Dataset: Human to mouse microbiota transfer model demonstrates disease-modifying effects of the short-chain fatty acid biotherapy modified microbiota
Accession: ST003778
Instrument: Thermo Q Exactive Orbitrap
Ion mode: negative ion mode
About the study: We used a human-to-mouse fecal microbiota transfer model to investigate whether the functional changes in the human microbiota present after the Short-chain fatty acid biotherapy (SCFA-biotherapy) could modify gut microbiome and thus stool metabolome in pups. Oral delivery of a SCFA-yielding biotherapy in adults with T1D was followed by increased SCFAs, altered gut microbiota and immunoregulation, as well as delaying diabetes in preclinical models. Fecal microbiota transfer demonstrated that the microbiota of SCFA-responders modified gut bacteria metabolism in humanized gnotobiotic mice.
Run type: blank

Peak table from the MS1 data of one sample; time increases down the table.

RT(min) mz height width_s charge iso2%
11.69 197.045 4.1e4 10 - -
11.69 655.282 3.4e4 9 - -
11.70 140.072 4.6e4 8 - -
11.70 347.863 4.4e4 11 - -
11.70 705.794 4.2e4 10 - -
11.72 610.821 8.2e4 20 - -
11.72 298.189 5.1e4 18 - -
11.72 562.797 4.6e4 7 - -
11.72 730.088 4.2e4 8 - -
11.73 621.801 8.3e4 16 - -
11.73 354.859 3.8e4 5 - -
11.73 463.849 3.8e4 13 - -
11.73 334.918 3.3e4 4 - -
11.75 852.711 7.1e4 63 - -
11.75 512.823 4.7e4 14 - -
11.75 750.750 3.5e4 5 - -
11.76 100.973 1.2e5 8 - -
11.76 496.335 6.5e4 44 - -
11.76 119.050 6.1e4 34 - -
11.76 206.941 5.3e4 6 - -
11.76 792.240 5.2e4 7 - -
11.76 597.386 4.6e4 9 - -
11.76 127.040 4.2e4 6 - -
11.76 221.800 4.2e4 16 - -
11.78 787.396 5.9e4 7 - -
11.78 599.831 5.8e4 9 - -
11.78 95.985 4.3e4 6 - -
11.78 269.248 3.8e4 16 - -
11.79 864.719 7.3e4 25 - -
11.79 958.671 4.8e4 13 - -
11.79 160.935 4.7e4 9 - -
11.79 128.980 4.0e4 7 - -
11.81 357.386 6.8e4 16 - -
11.81 830.722 6.1e4 19 - -
11.81 534.822 5.3e4 14 - -
11.81 752.754 5.0e4 9 - -
11.81 91.638 4.4e4 108 - -
11.81 905.691 4.2e4 9 - -
11.81 140.035 3.8e4 36 - -
11.81 524.865 3.6e4 13 - -
11.81 320.902 3.6e4 8 - -
11.81 533.252 3.3e4 6 - -
11.83 769.763 5.7e4 15 - -
11.83 630.832 4.8e4 12 - -
11.83 345.379 3.8e4 13 - -
11.83 171.066 3.6e4 18 - -
11.84 620.782 6.8e4 7 - -
11.84 222.925 4.1e4 26 - -
11.84 163.994 4.1e4 12 - -
11.86 531.254 3.9e4 22 - -
11.87 473.310 7.2e4 35 - -
11.87 357.884 6.5e4 79 - -
11.87 633.295 4.9e4 18 - -
11.87 732.744 3.4e4 13 - -
11.89 557.840 8.6e4 35 - -
11.89 504.858 7.2e4 61 - -
11.89 112.040 3.6e4 10 - -
11.89 91.638 3.5e4 5 - -
11.90 515.829 1.4e5 11 - -
11.90 188.922 6.0e4 21 - -
11.90 702.788 5.9e4 12 - -
11.90 312.897 5.0e4 18 - -
11.90 683.815 4.7e4 7 - -
11.92 749.755 8.9e4 26 - -
11.92 641.821 6.2e4 25 - -
11.92 200.933 3.7e4 7 - -
11.93 417.975 4.4e4 9 - -
11.93 946.657 4.4e4 19 - -
11.93 760.076 4.3e4 8 - -
11.93 836.047 3.9e4 7 - -
11.95 735.748 1.2e5 52 - -
11.95 197.938 5.4e4 7 - -
11.95 860.044 4.8e4 7 - -
11.95 256.927 4.3e4 6 - -
11.95 303.232 3.7e4 10 - -
11.95 726.749 3.4e4 15 - -
11.97 100.978 1.1e5 18 - -
11.97 597.386 4.2e4 6 - -
11.98 681.431 6.0e4 14 - -
11.98 730.086 6.0e4 18 - -
11.98 714.751 5.1e4 23 - -
11.98 614.799 4.6e4 9 - -
11.98 303.214 4.2e4 8 - -
11.98 365.374 3.9e4 7 - -
11.98 154.947 3.6e4 13 - -
11.98 398.359 3.5e4 9 - -
12.00 841.712 1.0e5 11 - -
12.00 197.045 5.3e4 5 - -
12.00 157.050 4.6e4 21 - -
12.00 676.105 4.5e4 6 - -
12.00 686.775 4.4e4 16 - -
12.00 128.980 4.3e4 9 - -
12.00 251.421 3.7e4 5 - -
12.01 826.724 7.6e4 16 - -
12.01 143.071 5.1e4 29 - -
12.01 122.957 4.2e4 7 - -
12.01 739.757 4.1e4 11 - -
12.03 732.090 8.2e4 7 - -
12.03 752.075 8.1e4 4 - -
12.03 420.876 8.0e4 24 - -
12.03 705.794 5.7e4 7 - -
12.03 630.831 5.2e4 17 - -
12.03 547.827 4.3e4 7 - -
12.03 128.072 3.9e4 17 - -
12.03 221.800 3.7e4 7 - -
12.04 894.694 9.0e4 42 - -
12.04 799.728 6.8e4 18 - -
12.04 580.313 6.5e4 57 2 -
12.04 655.285 6.0e4 30 - -
12.04 334.879 5.7e4 8 - -
12.04 787.396 5.7e4 7 - -
12.04 936.683 5.2e4 13 - -
12.04 463.349 4.9e4 18 - -
12.04 549.317 4.6e4 12 2 -
12.04 980.657 4.5e4 7 - -
12.04 618.803 4.3e4 26 - -
12.06 927.679 7.0e4 21 - -
12.06 107.934 4.8e4 9 - -
12.06 485.851 3.8e4 5 - -
12.07 184.961 9.1e4 13 - -
12.07 704.757 6.7e4 24 - -
12.07 666.778 6.5e4 15 - -
12.07 602.301 5.2e4 7 - -
12.07 347.907 4.9e4 37 - -
12.07 533.252 4.1e4 10 - -
12.07 135.045 4.0e4 16 - -
12.07 114.901 3.9e4 9 - -
12.09 821.713 1.1e5 34 - -
12.09 810.722 8.2e4 34 - -
12.09 811.757 6.0e4 22 - -
12.09 337.888 5.9e4 23 - -
12.09 390.870 4.8e4 7 - -
12.09 818.711 4.7e4 8 - -
12.09 238.108 4.0e4 7 - -
12.11 970.680 8.8e4 76 - -
12.11 924.670 6.0e4 12 - -
12.11 418.357 4.2e4 7 - -
12.12 613.798 1.1e5 55 - -
12.12 768.732 9.9e4 62 - -
12.12 154.087 6.0e4 21 - -
12.12 156.066 5.7e4 21 - -
12.12 140.071 4.7e4 27 - -
12.12 178.815 4.6e4 37 - -
12.14 568.828 1.0e5 41 - -
12.14 702.786 7.5e4 17 - -
12.14 769.765 7.0e4 50 - -
12.14 1003.664 6.9e4 33 - -
12.14 159.066 4.9e4 5 - -
12.14 85.999 4.2e4 11 - -
12.14 141.019 3.9e4 6 - -
12.14 481.841 3.4e4 9 - -
12.15 864.720 8.2e4 32 - -
12.15 747.787 5.3e4 12 - -
12.15 273.213 4.9e4 13 - -
12.15 120.949 4.3e4 12 - -
12.15 147.030 3.5e4 5 - -
12.17 830.721 1.1e5 16 - -
12.17 560.315 7.1e4 13 - -
12.17 736.796 6.4e4 23 - -
12.17 534.822 6.0e4 14 - -
12.17 144.954 6.0e4 21 - -
12.17 860.042 5.7e4 17 - -
12.17 882.776 5.4e4 9 - -
12.17 224.948 5.1e4 24 - -
12.17 400.895 5.1e4 47 - -
12.17 597.386 5.1e4 7 - -
12.17 719.762 4.9e4 27 - -
12.17 250.145 4.7e4 6 - -
12.17 121.041 4.5e4 20 - -
12.17 174.954 4.1e4 14 - -
12.17 91.638 3.7e4 5 - -
12.18 711.428 8.2e4 35 - -
12.18 782.071 8.2e4 13 - -
12.18 693.764 7.8e4 60 - -
12.18 142.982 7.0e4 69 - -
12.18 789.400 6.5e4 42 - -
12.18 304.403 5.6e4 85 - -
12.18 750.753 4.8e4 17 - -
12.18 95.985 4.7e4 41 - -
12.18 333.884 4.7e4 11 - -
12.18 205.160 4.4e4 9 - -
12.18 151.040 3.5e4 11 - -
12.20 100.973 1.2e5 13 - -
12.20 144.995 6.9e4 35 - -
12.20 122.981 6.8e4 17 - -
12.20 188.967 6.4e4 21 - -
12.20 184.937 4.0e4 12 - -
12.21 473.858 1.2e5 8 - -
12.21 757.738 6.3e4 21 - -
12.21 122.958 5.8e4 7 - -
12.21 410.866 5.7e4 57 - -
12.21 817.393 5.3e4 16 - -
12.21 705.793 4.8e4 8 - -
12.21 144.991 4.2e4 15 - -
12.21 368.870 4.0e4 9 - -
12.21 278.220 3.9e4 12 - -
12.23 746.747 1.2e5 38 - -
12.23 739.258 7.8e4 7 2 -
12.23 694.760 7.2e4 46 - -
12.23 171.139 6.1e4 169 - -
12.23 992.673 5.8e4 16 - -
12.23 110.024 5.0e4 78 - -
12.25 140.933 8.1e4 27 - -
12.25 855.717 7.4e4 22 - -
12.25 512.821 5.3e4 14 - -
12.25 160.942 3.9e4 6 - -
12.26 689.440 7.0e4 23 - -
12.26 373.884 6.9e4 40 - -
12.26 256.927 5.9e4 9 - -
12.26 334.918 4.7e4 40 - -
12.26 184.940 4.7e4 10 - -
12.26 87.008 4.4e4 11 - -
12.26 199.134 4.0e4 41 - -
12.28 760.081 6.3e4 19 - -
12.28 187.097 5.6e4 39 - -
12.28 170.082 3.4e4 10 - -
12.29 348.888 1.4e5 49 - -
12.29 144.963 7.0e4 10 - -
12.29 787.396 5.8e4 6 - -
12.29 163.994 5.8e4 24 - -
12.29 549.317 5.6e4 9 - -
12.29 774.739 5.4e4 6 - -
12.29 122.982 5.1e4 32 - -
12.29 160.936 3.9e4 7 - -
12.31 100.997 1.3e5 7 - -
12.31 788.730 1.1e5 7 - -
12.31 312.011 8.4e4 77 - -
12.31 874.696 7.6e4 60 - -
12.31 145.050 6.4e4 79 - -
12.31 410.367 6.0e4 34 - -
12.31 206.067 5.6e4 16 - -
12.31 122.952 5.5e4 31 - -
12.31 672.823 5.1e4 6 - -
12.31 714.814 4.7e4 12 - -
12.31 334.924 4.4e4 8 - -
12.32 100.980 1.2e5 8 - -
12.32 754.079 9.2e4 50 - -
12.32 290.029 7.3e4 66 - -
12.32 439.848 7.0e4 20 - -
12.32 602.300 6.8e4 20 - -
12.32 761.477 3.8e4 10 - -
12.34 694.809 6.3e4 7 - -
12.34 398.360 6.1e4 8 - -
12.34 91.638 5.1e4 9 - -
12.34 122.090 4.9e4 15 - -
12.34 105.019 4.0e4 14 - -
12.35 724.759 9.9e4 123 - -
12.35 833.731 9.1e4 25 - -
12.35 736.794 7.8e4 23 - -
12.35 719.260 6.1e4 53 - -
12.35 463.349 5.3e4 8 - -
12.35 250.145 5.2e4 10 - -
12.35 190.051 4.8e4 10 - -
12.35 188.916 4.6e4 7 - -
12.35 143.071 4.4e4 5 - -
12.35 144.959 4.1e4 8 - -
12.35 146.986 3.9e4 14 - -
12.35 279.217 3.8e4 6 - -
12.35 481.841 3.7e4 9 - -
12.35 171.066 3.4e4 16 - -
12.35 158.988 3.4e4 19 - -
12.37 462.870 1.3e5 23 - -
12.37 610.822 1.0e5 22 - -
12.37 980.656 6.7e4 15 - -
12.37 772.741 6.2e4 17 - -
12.37 750.759 6.1e4 11 - -
12.37 119.035 5.6e4 22 - -
12.37 811.757 5.4e4 8 - -
12.39 927.679 6.7e4 11 - -
12.39 972.673 5.9e4 7 - -
12.39 386.864 5.5e4 27 - -
12.39 878.703 4.5e4 8 - -
12.39 135.045 3.6e4 24 - -
12.40 758.756 9.8e4 24 - -
12.40 950.684 9.8e4 84 - -
12.40 599.831 6.3e4 11 - -
12.40 490.305 6.2e4 7 - -
12.40 162.078 5.9e4 17 - -
12.40 122.955 4.7e4 13 - -
12.40 115.001 4.4e4 11 - -
12.42 674.783 1.2e5 31 - -
12.42 168.961 1.1e5 63 - -
12.42 87.045 5.5e4 10 - -
12.42 121.082 5.2e4 7 - -
12.42 154.087 4.4e4 19 - -
12.43 947.678 7.9e4 6 - -
12.43 613.296 7.8e4 55 - -
12.43 313.918 7.5e4 98 - -
12.43 400.895 6.2e4 24 - -
12.43 699.473 5.0e4 4 - -
12.45 716.752 1.2e5 25 - -
12.45 150.962 1.0e5 78 - -
12.45 705.795 7.2e4 16 - -
12.45 347.907 5.0e4 37 - -
12.45 156.067 4.8e4 17 - -
12.46 877.705 1.4e5 32 - -
12.46 168.973 1.3e5 78 - -
12.46 568.828 1.2e5 38 - -
12.46 732.090 1.1e5 34 - -
12.46 719.760 6.5e4 11 - -
12.46 614.799 6.1e4 25 - -
12.46 214.832 5.8e4 31 - -
12.46 597.385 3.8e4 11 - -
12.46 125.035 3.6e4 7 - -
12.48 114.936 1.4e5 121 - -
12.48 124.972 1.0e5 70 - -
12.48 188.921 9.2e4 46 - -
12.48 873.375 6.3e4 7 - -
12.48 686.277 6.2e4 65 - -
12.48 534.821 5.0e4 14 - -
12.48 223.798 4.2e4 22 - -
12.48 160.935 4.1e4 11 - -
12.49 683.437 1.3e5 20 - -
12.49 689.439 5.3e4 15 - -
12.49 111.020 4.5e4 13 - -
12.51 190.955 1.3e5 84 - -
12.51 931.688 8.4e4 65 - -
12.51 296.907 7.7e4 79 - -
12.51 666.279 6.9e4 40 - -
12.51 228.908 5.9e4 10 - -
12.51 197.045 5.4e4 9 - -
12.51 112.040 5.2e4 12 - -
12.51 173.082 3.6e4 10 - -
12.52 749.757 9.0e4 18 - -
12.52 368.885 8.6e4 24 - -
12.52 164.964 8.6e4 67 - -
12.52 420.876 8.3e4 6 - -
12.52 92.065 4.0e4 40 - -
12.52 96.960 4.0e4 8 - -
12.54 767.412 1.1e5 12 - -
12.54 102.056 8.9e4 83 - -
12.54 792.241 4.9e4 7 - -
12.54 853.751 4.0e4 8 - -
12.56 250.036 1.4e5 216 - -
12.56 325.904 6.1e4 20 - -
12.56 248.895 5.8e4 36 - -
12.56 154.947 5.2e4 13 - -
12.56 222.925 4.8e4 9 - -
12.56 353.894 3.6e4 7 - -
12.57 368.383 1.4e5 68 - -
12.57 118.951 1.1e5 150 - -
12.57 208.954 1.1e5 57 - -
12.57 522.805 6.4e4 12 - -
12.57 140.972 5.9e4 9 - -
12.57 128.980 5.1e4 25 - -
12.57 279.217 4.8e4 6 - -
12.59 123.971 1.4e5 88 - -
12.59 621.809 1.2e5 24 - -
12.59 182.923 1.1e5 95 - -
12.59 641.822 6.8e4 32 - -
12.59 199.134 6.3e4 15 - -
12.59 443.353 5.3e4 8 - -
12.60 789.401 1.1e5 17 - -
12.60 1098.649 1.1e5 14 - -
12.60 886.714 9.8e4 59 - -
12.60 852.711 7.6e4 36 - -
12.60 144.991 6.8e4 17 - -
12.60 159.066 6.3e4 27 - -
12.60 739.756 5.9e4 10 - -
12.60 772.243 5.3e4 9 - -
12.60 730.085 5.1e4 6 - -
12.60 410.368 5.0e4 6 - -
12.60 128.071 4.2e4 27 - -
12.60 160.942 4.0e4 21 - -
12.60 120.949 3.8e4 11 - -
12.62 760.746 1.4e5 70 - -
12.62 825.725 1.3e5 46 - -
12.62 621.800 1.0e5 24 - -
12.62 144.997 4.2e4 11 - -
12.63 100.980 1.3e5 14 - -
12.63 507.834 8.1e4 100 - -
12.63 160.062 7.7e4 20 - -
12.63 524.867 5.4e4 28 - -
12.63 205.160 4.6e4 18 - -
12.63 143.071 3.8e4 5 - -
12.63 158.988 3.7e4 5 - -
12.65 142.963 1.2e5 151 - -
12.65 247.931 7.6e4 107 - -
12.65 220.178 6.0e4 36 - -
12.65 119.050 5.3e4 14 - -
12.65 142.930 3.8e4 8 - -
12.66 1003.662 6.9e4 28 - -
12.66 924.670 6.5e4 15 - -
12.66 139.043 4.9e4 8 - -
12.66 777.741 4.5e4 8 - -
12.66 163.994 4.5e4 34 - -
12.68 1116.631 6.5e4 7 - -
12.68 840.695 6.0e4 7 - -
12.70 983.667 1.4e5 11 - -
12.70 158.944 1.0e5 36 - -
12.70 184.938 7.0e4 14 - -
12.70 144.954 6.8e4 39 - -
12.70 919.691 6.8e4 14 - -
12.70 156.066 6.3e4 12 - -
12.70 334.918 5.0e4 48 - -
12.70 368.869 4.0e4 8 - -
12.70 188.962 4.0e4 7 - -
12.71 141.981 7.9e4 71 - -
12.71 782.069 7.6e4 10 - -
12.71 628.768 5.3e4 10 - -
